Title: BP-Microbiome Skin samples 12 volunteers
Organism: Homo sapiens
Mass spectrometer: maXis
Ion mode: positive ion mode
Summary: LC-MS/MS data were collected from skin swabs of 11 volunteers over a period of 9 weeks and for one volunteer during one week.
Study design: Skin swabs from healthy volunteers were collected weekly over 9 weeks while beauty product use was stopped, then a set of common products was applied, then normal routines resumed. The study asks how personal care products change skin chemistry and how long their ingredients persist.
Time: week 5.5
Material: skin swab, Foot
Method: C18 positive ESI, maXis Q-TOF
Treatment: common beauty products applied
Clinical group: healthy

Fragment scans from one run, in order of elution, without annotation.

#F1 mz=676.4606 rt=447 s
85.0276 215
89.0631 207
97.1052 311
127.1498 226
133.0898 211
146.0944 292
149.0583 999
163.0706 215
180.0983 263
187.1476 244
278.9559 200
297.1872 326
307.2053 233
311.3017 192
312.3486 296
335.0169 211
346.7025 337
349.2765 270
393.3241 255
409.3651 233
465.3580 196
495.3168 207
511.2241 237
637.0591 211
641.4117 192
673.4296 433
673.5256 259
674.0437 274

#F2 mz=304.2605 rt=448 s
80.9514 544
107.0688 462
111.1154 432
171.9751 373
218.1437 418
267.2643 470
285.9452 313
304.2642 999

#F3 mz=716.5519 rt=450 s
89.0613 371
97.1013 492
133.0838 674
146.0921 371
189.1218 386
192.0639 500
203.1599 469
210.1124 454
232.1285 371
245.0735 447
287.1736 409
311.2893 704
321.1226 447
327.2684 454
329.3107 416
341.1982 454
356.7801 484
369.2294 484
370.8815 492
429.2782 371
453.3983 477
485.2415 431
511.0715 462
585.5022 379
586.2529 477
699.5260 469
701.4388 409
716.5422 999

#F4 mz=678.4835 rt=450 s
163.1138 328
177.1097 292
207.1376 287
236.1865 231
246.8569 272
265.1269 323
279.1852 343
282.1058 251
287.2443 277
332.7757 220
334.0244 246
349.2688 246
369.1492 236
391.2964 236
420.3380 266
437.3434 236
448.8045 220
497.2301 261
507.0885 231
549.1187 220
574.0954 277
620.3364 225
636.3770 307
642.4696 266
675.4197 272
675.4514 277
676.8597 241
678.4857 999

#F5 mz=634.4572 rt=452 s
89.0632 522
133.0861 400
133.1022 584
183.1741 369
216.9182 392
265.1335 323
281.1885 323
283.0617 315
295.1347 369
299.2885 346
304.2717 315
311.2886 469
317.2019 500
331.2256 484
333.1495 338
379.1120 400
380.2780 415
409.3091 330
445.3579 376
457.2289 323
573.3290 315
574.3815 430
582.2599 400
619.4556 323
626.1929 315
629.9544 430
632.4444 376
634.4538 999

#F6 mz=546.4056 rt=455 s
89.0651 198
99.0444 120
105.0416 132
133.0862 130
133.1183 120
149.0607 999
150.0625 274
150.0910 130
163.0784 161
177.1228 128
179.1206 149
219.1344 142
229.2120 123
239.2332 142
246.1422 123
295.3124 118
298.1821 168
327.1966 135
333.1822 172
405.2091 120
449.3874 201
452.7469 118
488.3163 113
490.1763 123
493.3945 165
544.3859 224
544.6374 120
546.4079 482

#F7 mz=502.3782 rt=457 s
105.0341 257
149.0611 307
175.1335 252
184.8973 242
221.1636 227
225.1101 193
245.2291 148
283.2657 257
313.2804 267
321.2081 208
335.8836 411
349.2614 173
371.2568 223
372.2303 208
372.8404 173
379.2822 178
409.3170 158
413.2276 188
415.2061 188
432.7823 183
444.1336 178
459.3992 163
463.4207 173
483.3603 178
487.3633 188
496.3971 148
500.3652 361
502.3787 999

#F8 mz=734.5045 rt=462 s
102.0985 449
115.1155 467
117.0939 697
135.1049 541
149.0622 861
155.0979 651
173.1607 733
177.1121 550
193.0790 449
209.0733 477
227.2028 431
263.2011 495
285.8141 532
296.8755 559
311.2983 504
323.9931 559
337.1015 412
347.2506 486
389.2502 458
398.2560 513
411.2256 522
425.3168 412
427.2828 477
441.2975 449
599.5496 669
639.3090 440
731.5366 596
734.5120 999

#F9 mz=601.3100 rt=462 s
118.0950 159
131.0756 165
175.1150 189
175.1334 165
181.1242 153
226.9452 171
241.0321 205
243.1230 168
253.0482 177
293.1775 177
311.1683 159
315.0947 467
316.1028 238
331.2390 183
343.3239 287
371.1111 156
417.0389 214
443.1830 312
471.1833 162
472.1800 159
479.1909 177
531.3896 199
535.7567 189
541.4313 153
553.4127 205
580.8741 153
598.4403 202
601.3082 999

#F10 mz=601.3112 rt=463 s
105.0747 139
115.0388 158
117.0926 286
121.1017 112
133.0861 117
145.1206 143
147.1295 180
185.0866 143
202.9787 112
204.1529 123
241.0168 132
259.0316 191
300.2315 123
315.0907 297
323.7714 117
336.9228 134
349.2875 119
363.2907 136
397.1122 139
403.3543 189
455.3052 147
490.1982 136
499.2359 145
499.2670 145
553.4316 121
598.4735 165
599.4818 136
601.3095 999

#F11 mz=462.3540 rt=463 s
85.1002 588
89.0669 656
99.1196 636
119.0865 558
173.1006 539
181.9492 470
188.1035 617
195.1175 548
197.1053 715
199.1227 735
206.9432 451
221.1371 529
239.2331 500
282.2361 617
289.2965 529
307.1741 441
328.7987 666
329.0186 636
333.1821 656
348.8752 470
351.7215 705
367.2115 451
417.1447 441
442.3842 676
454.3444 931
456.3111 999
456.3451 735
456.3791 715

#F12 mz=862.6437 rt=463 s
89.0763 107
103.0731 115
117.0883 115
117.1055 99
131.0802 105
133.0875 205
134.0892 124
135.0999 111
141.1701 113
221.1400 115
283.1955 144
333.2148 120
335.3228 113
352.8708 113
357.8248 118
379.3907 105
407.0840 115
414.0282 144
441.2518 115
457.3394 103
469.7513 120
531.4174 95
622.0807 113
677.3668 101
793.6262 109
806.3899 128
837.8121 116
862.6425 999
